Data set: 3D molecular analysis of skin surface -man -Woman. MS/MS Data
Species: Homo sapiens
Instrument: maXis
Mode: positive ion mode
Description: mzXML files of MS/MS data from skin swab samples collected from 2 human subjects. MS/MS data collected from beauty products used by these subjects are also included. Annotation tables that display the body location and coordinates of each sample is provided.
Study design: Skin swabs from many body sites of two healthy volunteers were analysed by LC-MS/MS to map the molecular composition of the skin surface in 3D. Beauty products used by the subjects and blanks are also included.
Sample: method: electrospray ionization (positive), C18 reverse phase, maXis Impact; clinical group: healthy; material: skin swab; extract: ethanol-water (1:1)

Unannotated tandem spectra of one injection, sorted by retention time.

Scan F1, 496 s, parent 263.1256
peakList = {103.053: 297, 142.126: 250, 149.059: 289, 190.983: 265, 261.137: 414, 263.129: 999}

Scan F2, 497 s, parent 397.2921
peakList = {131.083: 172, 176.985: 98, 212.245: 116, 243.939: 134, 269.227: 125, 297.259: 89, 299.153: 92, 329.040: 128, 354.288: 89, 379.318: 89, 395.188: 86, 395.374: 89, 397.292: 999}

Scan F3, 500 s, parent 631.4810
peakList = {164.929: 450, 226.950: 675, 257.247: 324, 311.277: 432, 358.738: 306, 362.923: 459, 430.925: 855, 461.368: 495, 498.890: 297, 498.925: 360, 562.385: 414, 566.883: 297, 629.453: 396, 631.480: 999}

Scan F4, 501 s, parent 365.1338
peakList = {158.965: 207, 224.807: 65, 226.787: 74, 226.948: 160, 250.936: 53, 254.874: 58, 294.301: 68, 294.936: 53, 319.940: 91, 320.873: 53, 331.010: 89, 335.140: 63, 356.678: 54, 365.137: 999}

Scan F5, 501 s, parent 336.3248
peakList = {100.072: 549, 163.898: 351, 196.172: 307, 286.995: 450, 308.883: 296, 319.305: 483, 320.301: 428, 323.352: 483, 334.215: 340, 336.325: 999}

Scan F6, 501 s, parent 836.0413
peakList = {135.052: 423, 224.103: 450, 226.957: 675, 227.192: 459, 298.970: 423, 362.924: 450, 431.927: 441, 545.642: 369, 701.937: 450, 703.911: 369, 833.580: 378, 833.628: 378, 833.798: 423, 836.045: 999}

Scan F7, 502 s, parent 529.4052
peakList = {256.975: 101, 260.953: 90, 278.987: 83, 305.332: 90, 311.017: 106, 362.933: 90, 378.930: 104, 381.293: 92, 390.851: 83, 395.219: 113, 430.939: 78, 463.559: 85, 526.326: 87, 529.408: 999}

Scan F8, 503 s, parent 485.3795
peakList = {181.815: 171, 206.969: 150, 217.080: 150, 226.951: 133, 350.879: 140, 365.148: 143, 370.795: 150, 372.956: 224, 409.411: 129, 411.229: 143, 447.094: 133, 482.545: 126, 483.222: 147, 485.383: 999}

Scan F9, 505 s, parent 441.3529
peakList = {225.034: 113, 247.201: 168, 306.889: 101, 387.117: 156, 420.952: 148, 421.929: 55, 441.351: 999}

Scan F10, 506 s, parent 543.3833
peakList = {133.088: 154, 184.203: 154, 205.131: 147, 226.952: 204, 268.979: 165, 306.899: 193, 311.291: 154, 362.922: 183, 377.265: 158, 381.300: 147, 420.895: 183, 465.120: 215, 540.346: 161, 543.389: 999}

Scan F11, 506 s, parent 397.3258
peakList = {226.958: 236, 295.237: 285, 314.353: 118, 332.990: 188, 339.350: 172, 342.209: 231, 349.188: 236, 354.029: 188, 395.203: 124, 395.302: 91, 397.327: 999}

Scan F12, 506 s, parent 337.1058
peakList = {111.004: 219, 207.206: 229, 270.786: 65, 303.286: 238, 321.304: 154, 334.768: 126, 337.105: 999}

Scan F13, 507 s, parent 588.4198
peakList = {90.980: 609, 170.975: 517, 200.948: 471, 233.079: 540, 252.872: 505, 277.141: 459, 320.862: 391, 365.890: 609, 378.325: 414, 522.847: 436, 524.833: 471, 586.425: 391, 588.416: 930, 588.427: 999}

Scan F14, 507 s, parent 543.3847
peakList = {128.958: 140, 134.027: 200, 191.184: 170, 226.946: 157, 270.973: 183, 339.134: 149, 403.060: 179, 407.379: 145, 468.948: 251, 498.800: 170, 503.822: 191, 524.329: 242, 535.111: 196, 543.389: 999}

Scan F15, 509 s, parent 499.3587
peakList = {158.959: 116, 184.892: 66, 226.948: 302, 226.982: 79, 285.789: 129, 362.922: 135, 387.677: 82, 403.428: 88, 430.905: 91, 430.934: 63, 493.975: 75, 497.223: 101, 499.360: 999}

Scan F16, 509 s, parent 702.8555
peakList = {125.004: 298, 181.075: 376, 226.949: 999, 291.943: 298, 330.886: 357, 362.931: 460, 365.134: 649, 366.151: 305, 430.912: 292, 566.878: 376, 670.014: 298, 670.447: 305, 699.465: 324, 701.008: 460}

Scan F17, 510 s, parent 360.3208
peakList = {125.138: 777, 158.961: 888, 217.884: 999, 226.953: 795, 251.163: 536, 267.270: 647, 341.293: 721, 341.330: 240, 358.353: 795, 358.417: 314}

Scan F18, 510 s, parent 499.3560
peakList = {128.085: 229, 158.972: 229, 167.112: 204, 220.858: 184, 226.950: 464, 227.951: 189, 320.870: 204, 362.927: 341, 385.236: 194, 430.920: 219, 456.852: 224, 457.260: 199, 458.354: 229, 499.359: 999}

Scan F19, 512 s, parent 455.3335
peakList = {128.961: 173, 131.964: 138, 148.117: 35, 186.828: 190, 252.879: 138, 317.957: 132, 387.235: 71, 451.689: 58, 452.523: 84, 453.404: 100, 455.332: 999}

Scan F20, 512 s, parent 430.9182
peakList = {158.967: 160, 167.210: 181, 226.954: 999, 261.108: 160, 296.014: 115, 311.298: 160, 364.935: 144, 365.132: 164, 413.387: 132, 428.290: 156, 429.280: 177, 429.319: 148}

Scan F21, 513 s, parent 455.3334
peakList = {144.980: 126, 145.904: 175, 181.037: 202, 203.115: 114, 219.113: 137, 254.860: 114, 273.185: 114, 306.888: 141, 386.874: 172, 389.831: 133, 413.271: 267, 452.284: 168, 453.360: 149, 455.337: 999}

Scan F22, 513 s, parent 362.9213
peakList = {99.043: 366, 114.853: 357, 209.847: 285, 213.170: 152, 219.190: 178, 220.746: 401, 226.950: 999, 227.954: 223, 263.166: 464, 304.157: 392, 327.963: 339, 360.316: 678, 361.202: 241, 361.315: 366}

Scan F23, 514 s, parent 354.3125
peakList = {131.089: 405, 132.918: 297, 147.079: 360, 192.015: 369, 242.923: 405, 260.786: 342, 286.220: 450, 295.285: 279, 313.287: 999, 314.296: 270, 327.117: 405, 331.300: 999, 332.306: 396, 349.311: 288}

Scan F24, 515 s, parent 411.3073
peakList = {134.008: 102, 153.104: 84, 177.161: 71, 218.916: 112, 235.963: 116, 250.176: 116, 340.682: 91, 371.170: 64, 371.910: 86, 376.322: 64, 397.739: 80, 409.217: 93, 409.341: 66, 411.305: 999}

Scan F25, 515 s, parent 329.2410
peakList = {81.640: 182, 156.701: 42, 329.239: 999}

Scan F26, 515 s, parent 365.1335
peakList = {90.975: 147, 158.967: 163, 225.111: 114, 226.951: 85, 227.960: 114, 238.187: 75, 243.025: 111, 243.103: 134, 285.285: 121, 296.918: 134, 321.857: 137, 336.303: 127, 363.210: 215, 365.135: 999}

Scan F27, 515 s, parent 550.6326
peakList = {166.094: 454, 249.186: 742, 298.343: 606, 299.352: 681, 311.297: 530, 337.095: 999, 423.373: 893, 467.892: 424, 485.711: 394, 518.817: 833, 547.600: 424, 548.294: 560, 548.583: 621, 548.621: 484}

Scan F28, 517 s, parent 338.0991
peakList = {135.001: 559, 135.151: 120, 137.135: 739, 226.214: 799, 240.809: 619, 248.749: 999, 250.851: 619, 258.826: 500, 269.069: 919, 289.035: 699, 303.304: 699, 304.307: 859, 321.315: 919}

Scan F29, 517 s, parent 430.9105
peakList = {145.913: 268, 158.962: 999, 195.150: 416, 226.953: 721, 227.942: 296, 235.116: 204, 237.758: 250, 293.185: 370, 294.933: 435, 311.296: 426, 362.931: 694, 428.306: 342, 429.315: 333, 430.913: 268}

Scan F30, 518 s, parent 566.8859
peakList = {142.943: 365, 158.967: 444, 207.140: 285, 226.955: 285, 362.924: 285, 365.138: 293, 430.915: 999, 431.922: 285, 439.271: 380, 498.908: 270, 499.899: 341, 533.335: 278, 564.600: 357, 566.889: 539}

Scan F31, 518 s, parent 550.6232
peakList = {158.967: 164, 222.239: 125, 298.343: 129, 299.352: 160, 385.181: 156, 416.948: 144, 530.498: 180, 540.868: 144, 547.433: 140, 547.475: 148, 548.323: 199, 548.436: 176, 548.617: 137, 550.627: 999}

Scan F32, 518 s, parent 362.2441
peakList = {123.947: 415, 158.967: 284, 198.033: 246, 205.925: 377, 226.889: 230, 226.952: 999, 229.279: 108, 229.791: 146, 287.124: 369, 294.937: 338, 336.270: 353, 360.239: 415, 360.328: 323, 362.240: 315}

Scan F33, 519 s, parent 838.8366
peakList = {226.951: 999, 228.957: 677, 294.949: 398, 362.926: 872, 499.971: 398, 566.888: 381, 702.859: 491, 801.492: 372, 812.438: 390, 815.505: 415, 826.512: 398, 836.547: 754, 837.149: 449, 838.845: 542}

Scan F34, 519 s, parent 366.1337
peakList = {178.019: 765, 184.890: 999, 243.092: 680, 315.198: 595, 338.974: 659, 364.237: 999}

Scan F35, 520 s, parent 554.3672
peakList = {237.031: 185, 311.287: 162, 313.303: 166, 378.887: 185, 430.918: 185, 513.600: 151, 534.535: 185, 543.857: 158, 551.403: 151, 551.629: 370, 551.899: 151, 552.394: 249, 552.634: 215, 554.367: 999}

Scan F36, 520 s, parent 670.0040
peakList = {226.952: 707, 283.257: 513, 285.174: 424, 304.189: 371, 307.150: 380, 311.292: 778, 337.096: 380, 476.956: 354, 533.216: 389, 543.356: 362, 603.445: 345, 666.471: 345, 667.450: 389, 670.005: 999}

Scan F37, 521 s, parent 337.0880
peakList = {108.096: 829, 139.135: 867, 222.236: 641, 226.227: 735, 248.847: 678, 251.223: 999, 268.270: 659, 291.202: 886, 314.392: 754, 321.325: 886, 335.114: 792, 335.191: 829, 335.235: 678, 335.315: 886}

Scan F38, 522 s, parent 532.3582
peakList = {226.943: 239, 277.171: 294, 294.933: 244, 362.938: 255, 375.451: 228, 395.896: 222, 430.914: 200, 465.224: 283, 521.366: 344, 522.357: 289, 529.372: 422, 529.873: 211, 530.403: 200, 532.362: 999}

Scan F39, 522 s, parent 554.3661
peakList = {213.954: 251, 226.955: 238, 397.347: 204, 418.885: 272, 420.898: 204, 483.197: 251, 489.897: 197, 526.902: 197, 550.622: 299, 551.339: 251, 551.390: 217, 551.632: 999, 552.628: 211, 554.369: 571}

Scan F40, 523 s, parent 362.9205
peakList = {158.960: 569, 226.953: 999, 227.958: 97, 231.984: 179, 271.203: 130, 292.930: 276, 293.104: 179, 339.084: 235, 360.372: 162, 361.139: 244, 361.185: 292, 361.279: 219}

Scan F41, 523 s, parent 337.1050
peakList = {100.071: 105, 109.106: 133, 116.000: 51, 142.119: 122, 231.031: 144, 234.166: 105, 282.181: 139, 303.299: 243, 321.313: 68, 334.791: 28, 335.210: 65, 337.107: 999}

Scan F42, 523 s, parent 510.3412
peakList = {109.059: 174, 184.885: 169, 232.895: 148, 271.272: 169, 335.225: 152, 355.095: 305, 385.257: 229, 386.982: 195, 499.356: 199, 499.851: 169, 507.878: 250, 508.243: 207, 508.369: 186, 510.346: 999}

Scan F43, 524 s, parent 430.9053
peakList = {156.951: 193, 158.970: 224, 224.092: 179, 226.923: 63, 226.955: 999, 228.954: 152, 250.890: 170, 257.263: 215, 291.199: 157, 337.338: 193, 363.929: 112, 365.138: 134, 429.235: 125, 429.367: 139}

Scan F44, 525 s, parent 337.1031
peakList = {203.065: 55, 212.209: 219, 221.229: 142, 262.783: 135, 268.842: 94, 271.003: 173, 294.828: 121, 296.128: 125, 303.309: 156, 304.301: 118, 321.314: 260, 334.310: 132, 335.235: 104, 337.104: 999}

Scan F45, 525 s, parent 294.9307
peakList = {76.018: 100, 90.973: 173, 158.963: 586, 160.133: 226, 187.005: 233, 200.957: 266, 226.953: 999, 227.952: 160, 239.234: 280, 254.979: 513, 293.145: 266, 293.172: 186}

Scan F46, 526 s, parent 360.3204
peakList = {158.962: 281, 180.883: 117, 226.953: 347, 227.022: 56, 250.178: 197, 272.700: 216, 319.258: 188, 325.365: 28, 334.886: 225, 355.020: 117, 360.321: 999}

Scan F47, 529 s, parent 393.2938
peakList = {133.100: 196, 149.025: 999, 151.024: 264, 158.962: 196, 167.034: 190, 195.994: 190, 226.943: 233, 287.266: 196, 297.111: 185, 301.851: 307, 350.846: 190, 368.812: 190, 391.272: 206, 393.296: 745}

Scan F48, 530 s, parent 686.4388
peakList = {226.949: 330, 227.973: 446, 233.068: 330, 271.977: 330, 294.933: 380, 405.899: 355, 429.312: 322, 444.875: 305, 449.944: 330, 571.418: 281, 651.480: 347, 661.762: 305, 684.107: 355, 686.439: 999}

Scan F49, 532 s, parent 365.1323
peakList = {158.961: 239, 159.963: 146, 226.959: 244, 230.991: 87, 252.879: 62, 266.146: 65, 294.936: 84, 299.201: 115, 339.014: 163, 361.007: 67, 363.168: 143, 363.215: 160, 363.249: 95, 365.135: 999}

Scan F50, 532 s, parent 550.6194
peakList = {132.988: 291, 158.960: 211, 296.028: 285, 298.347: 951, 299.353: 211, 353.262: 185, 365.156: 222, 375.459: 211, 417.298: 180, 529.683: 275, 547.373: 206, 548.464: 190, 548.632: 211, 550.625: 999}

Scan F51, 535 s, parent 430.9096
peakList = {158.965: 231, 226.951: 999, 227.940: 128, 243.812: 123, 300.835: 89, 355.000: 138, 363.238: 123, 371.263: 197, 386.073: 143, 428.360: 192, 428.719: 202, 429.164: 143, 429.334: 74, 429.374: 138}

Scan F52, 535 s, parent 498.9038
peakList = {130.978: 178, 158.960: 150, 225.931: 194, 226.953: 999, 226.977: 154, 294.934: 226, 308.258: 162, 315.046: 142, 335.064: 117, 362.936: 222, 416.314: 101, 475.389: 133, 497.339: 206, 497.375: 182}

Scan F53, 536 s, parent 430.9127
peakList = {175.956: 145, 226.949: 999, 227.261: 42, 294.940: 453, 311.315: 195, 362.926: 120, 365.132: 106, 391.098: 103, 397.334: 64, 428.343: 156, 429.316: 138}

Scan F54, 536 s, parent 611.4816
peakList = {243.932: 288, 268.935: 303, 270.976: 454, 293.144: 371, 312.940: 220, 336.924: 212, 340.000: 235, 472.896: 204, 507.151: 242, 589.402: 416, 608.737: 333, 608.938: 272, 609.941: 257, 611.490: 999}

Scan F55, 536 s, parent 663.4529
peakList = {311.298: 400, 320.246: 491, 327.091: 999, 356.775: 408, 383.135: 441, 384.346: 383, 413.269: 416, 425.161: 408, 439.245: 383, 608.401: 541, 660.801: 425, 661.448: 483, 661.727: 391, 663.456: 674}

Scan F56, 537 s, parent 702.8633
peakList = {158.975: 780, 226.951: 359, 255.131: 403, 311.293: 333, 311.923: 386, 362.925: 964, 364.931: 342, 430.908: 999, 431.893: 403, 431.931: 350, 562.885: 377, 649.413: 350, 684.737: 368, 700.503: 359}

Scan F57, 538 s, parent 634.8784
peakList = {158.962: 349, 163.112: 218, 226.951: 999, 275.163: 218, 283.261: 306, 284.271: 281, 296.953: 199, 310.277: 238, 353.348: 213, 430.906: 213, 498.900: 369, 566.889: 310, 617.085: 262, 632.427: 388}

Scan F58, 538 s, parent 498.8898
peakList = {103.995: 182, 158.961: 213, 226.951: 502, 294.943: 138, 309.012: 151, 320.859: 191, 362.399: 155, 362.925: 999, 363.939: 182, 365.125: 186, 430.920: 546, 461.222: 142, 496.332: 160, 497.379: 160}

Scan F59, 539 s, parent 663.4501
peakList = {186.887: 650, 211.090: 575, 265.133: 587, 307.101: 637, 327.080: 762, 335.227: 862, 362.930: 575, 383.139: 924, 430.025: 550, 439.195: 999, 528.867: 587, 608.378: 650, 638.759: 625, 661.466: 899}

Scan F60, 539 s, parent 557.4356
peakList = {217.006: 313, 226.954: 452, 250.258: 391, 284.814: 365, 336.923: 339, 343.111: 374, 359.170: 278, 362.911: 295, 422.898: 295, 438.203: 313, 460.354: 269, 554.552: 243, 555.532: 252, 557.442: 999}

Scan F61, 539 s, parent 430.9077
peakList = {90.971: 201, 145.097: 214, 158.962: 227, 226.277: 223, 226.953: 999, 246.994: 187, 257.185: 170, 277.293: 165, 362.923: 339, 365.151: 201, 417.130: 205, 428.273: 165, 428.392: 352, 429.373: 183}

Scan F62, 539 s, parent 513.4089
peakList = {107.963: 177, 175.958: 220, 201.999: 279, 218.154: 252, 221.231: 183, 226.953: 467, 239.840: 258, 242.927: 457, 390.170: 177, 475.466: 210, 510.433: 193, 510.563: 199, 511.313: 263, 513.410: 999}

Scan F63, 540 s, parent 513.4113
peakList = {194.889: 27, 226.955: 175, 227.957: 166, 242.920: 329, 306.892: 112, 311.038: 166, 362.930: 108, 381.289: 122, 385.322: 122, 397.934: 189, 447.422: 27, 485.339: 198, 513.410: 999}

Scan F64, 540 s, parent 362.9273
peakList = {158.966: 911, 226.951: 999, 235.807: 382, 243.100: 294, 321.101: 206, 331.713: 103, 357.159: 507, 359.850: 118, 360.320: 353, 361.192: 257}

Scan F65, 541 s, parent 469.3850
peakList = {82.015: 225, 156.114: 220, 248.750: 169, 264.933: 149, 306.307: 236, 320.781: 179, 327.716: 149, 360.345: 236, 402.114: 149, 407.375: 154, 434.209: 195, 451.363: 164, 466.516: 159, 469.384: 999}

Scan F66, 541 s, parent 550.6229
peakList = {211.911: 82, 296.319: 80, 337.110: 92, 385.752: 84, 386.386: 78, 415.291: 78, 416.993: 88, 421.287: 90, 486.378: 80, 518.329: 108, 547.731: 84, 548.343: 98, 548.616: 106, 550.626: 999}

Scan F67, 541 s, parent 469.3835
peakList = {153.065: 91, 200.949: 114, 226.955: 109, 227.958: 98, 264.939: 125, 265.964: 213, 268.962: 104, 294.267: 86, 318.873: 84, 378.128: 84, 396.768: 89, 455.321: 91, 467.549: 102, 469.386: 999}

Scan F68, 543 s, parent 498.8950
peakList = {158.966: 350, 184.887: 185, 217.758: 213, 226.886: 175, 226.951: 999, 227.222: 156, 227.952: 251, 294.943: 208, 298.915: 170, 362.921: 199, 415.267: 241, 429.341: 232, 432.899: 175, 459.070: 185}

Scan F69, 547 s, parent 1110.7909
peakList = {232.879: 779, 342.191: 796, 430.911: 948, 501.809: 999, 566.882: 965, 633.313: 846, 634.857: 881, 727.675: 745, 975.795: 762, 1053.238: 812, 1065.294: 846, 1077.313: 863, 1100.517: 863, 1107.428: 745}

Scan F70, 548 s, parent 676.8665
peakList = {209.090: 488, 226.950: 999, 243.107: 522, 332.798: 647, 337.045: 488, 474.911: 488, 606.878: 511, 609.799: 500, 618.391: 636, 639.404: 556, 674.334: 534, 674.567: 726, 674.763: 749, 676.859: 681}

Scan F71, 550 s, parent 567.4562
peakList = {120.904: 331, 162.931: 232, 190.848: 221, 201.002: 326, 226.951: 999, 264.285: 270, 294.936: 276, 345.898: 226, 362.928: 839, 430.910: 436, 550.530: 254, 564.648: 370, 565.542: 237, 567.464: 226}

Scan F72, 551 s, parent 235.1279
peakList = {136.058: 158, 177.093: 175, 179.106: 219, 233.084: 166, 233.116: 184, 235.131: 999}

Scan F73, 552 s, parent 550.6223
peakList = {142.826: 57, 243.939: 60, 269.057: 48, 286.170: 46, 298.339: 68, 349.899: 48, 420.210: 68, 424.185: 63, 476.652: 68, 486.848: 63, 493.237: 59, 524.546: 55, 548.607: 137, 550.623: 999}

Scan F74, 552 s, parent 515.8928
peakList = {158.967: 641, 226.945: 999, 229.257: 148, 243.942: 382, 245.820: 222, 311.010: 358, 313.035: 259, 337.099: 234, 378.821: 493, 379.910: 395, 382.308: 419, 487.345: 468, 500.446: 530, 513.302: 197}

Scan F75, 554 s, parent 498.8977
peakList = {92.933: 63, 184.912: 63, 226.952: 999, 227.955: 135, 296.995: 128, 350.962: 75, 362.928: 299, 363.937: 74, 364.985: 82, 386.273: 64, 430.911: 123, 451.385: 67, 496.812: 67, 497.386: 77}

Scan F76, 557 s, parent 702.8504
peakList = {216.919: 269, 226.951: 999, 227.958: 292, 232.791: 275, 294.941: 456, 364.930: 280, 365.143: 543, 430.918: 508, 566.893: 701, 662.039: 298, 671.001: 339, 677.440: 374, 685.343: 269, 700.178: 339}

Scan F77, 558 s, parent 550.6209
peakList = {155.099: 453, 243.930: 465, 294.940: 581, 296.340: 395, 298.340: 999, 311.147: 523, 326.373: 418, 329.242: 337, 479.237: 418, 530.820: 581, 541.382: 337, 547.522: 302, 548.347: 674, 548.594: 441}

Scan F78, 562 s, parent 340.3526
peakList = {102.096: 293, 107.085: 245, 133.917: 239, 156.135: 293, 195.176: 221, 198.185: 293, 231.100: 239, 281.216: 317, 297.981: 245, 321.334: 245, 338.102: 317, 338.286: 281, 338.337: 317, 340.353: 999}

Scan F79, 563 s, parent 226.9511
peakList = {77.886: 333, 90.975: 378, 141.003: 558, 158.965: 999, 159.970: 522, 161.052: 252, 185.020: 513, 186.980: 306, 195.134: 351, 197.107: 369, 202.988: 261, 207.140: 126}

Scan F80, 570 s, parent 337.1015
peakList = {97.108: 164, 135.003: 128, 170.148: 157, 195.208: 124, 209.190: 157, 256.104: 180, 282.283: 108, 296.290: 98, 303.078: 138, 319.287: 138, 321.313: 92, 334.916: 69, 335.299: 59, 337.100: 999}

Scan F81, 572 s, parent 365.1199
peakList = {158.963: 524, 160.993: 293, 172.020: 210, 184.881: 175, 185.998: 272, 226.948: 999, 227.944: 203, 228.959: 238, 281.018: 356, 283.733: 258, 294.936: 293, 328.054: 168, 334.771: 405, 363.213: 328}

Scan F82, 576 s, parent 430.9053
peakList = {158.962: 149, 224.014: 100, 226.954: 999, 227.225: 103, 227.953: 94, 228.956: 114, 292.909: 88, 294.932: 94, 295.935: 103, 311.295: 123, 362.924: 243, 364.980: 79, 366.145: 105, 428.327: 114}

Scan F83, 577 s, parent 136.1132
peakList = {77.930: 301, 84.930: 66, 108.079: 345, 109.010: 287, 117.961: 169, 119.046: 353, 120.067: 404, 120.082: 367, 121.088: 573, 122.082: 294, 123.098: 316, 131.998: 441, 136.112: 999}

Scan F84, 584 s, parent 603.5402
peakList = {226.948: 216, 243.938: 159, 282.267: 216, 313.172: 173, 362.928: 173, 412.351: 235, 414.370: 168, 430.921: 413, 496.916: 197, 555.354: 226, 562.214: 163, 601.443: 221, 601.935: 221, 603.539: 999}

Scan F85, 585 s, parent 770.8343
peakList = {158.962: 184, 226.952: 999, 294.948: 158, 359.748: 131, 362.924: 192, 362.964: 131, 634.871: 223, 702.869: 184, 719.835: 129, 737.484: 145, 748.568: 165, 767.110: 150, 769.189: 131, 770.844: 291}

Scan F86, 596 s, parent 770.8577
peakList = {158.963: 487, 226.950: 629, 231.136: 450, 362.925: 432, 430.910: 999, 431.917: 506, 498.901: 574, 499.338: 296, 556.862: 284, 566.881: 654, 702.872: 586, 753.157: 339, 768.021: 345, 768.788: 290}

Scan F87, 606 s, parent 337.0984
peakList = {198.185: 327, 273.874: 218, 275.240: 300, 303.302: 345, 337.100: 999}
